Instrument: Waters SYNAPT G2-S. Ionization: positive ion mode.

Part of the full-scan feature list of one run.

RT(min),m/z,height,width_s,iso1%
3.06,381.080,1.4e3,21,-
3.06,194.117,1.1e3,66,-
3.06,500.249,8.8e2,42,-
3.06,469.134,7.4e2,37,-
3.06,100.957,5.6e2,41,-
3.14,389.130,4.7e3,13,-
3.14,247.107,3.2e3,17,-
3.14,387.215,1.5e3,17,-
3.14,298.099,1.2e3,21,-
3.14,664.168,7.4e2,80,-
3.20,173.128,5.1e3,22,-
3.20,131.050,3.4e3,22,-
3.20,137.107,2.4e3,17,-
3.20,226.024,1.5e3,17,-
3.20,580.315,1.3e3,24,-
3.20,216.049,1.1e3,34,-
3.20,516.092,8.6e2,24,-
3.28,328.694,6.5e3,21,-
3.28,175.007,6.2e3,17,-
3.28,149.060,3.8e3,17,-
3.28,524.054,3.1e3,33,-
3.28,666.128,2.9e3,29,-
3.28,688.111,2.0e3,17,-
3.28,481.953,1.3e3,26,-
3.28,385.711,9.7e2,24,66
3.28,267.133,9.5e2,26,-
3.28,524.253,7.4e2,29,-
3.28,480.945,6.3e2,70,-
3.34,632.071,6.5e3,29,-
3.34,118.086,5.3e3,370,-
3.34,626.054,4.5e3,29,-
3.34,439.225,4.2e3,29,-
3.34,310.175,3.4e3,26,-
3.34,232.082,3.2e3,12,-
3.34,542.066,3.1e3,26,-
3.34,254.161,2.6e3,29,-
3.34,190.045,2.4e3,17,-
3.34,664.115,1.1e3,38,-
3.34,175.119,8.1e2,71,-
3.34,555.272,7.0e2,16,-
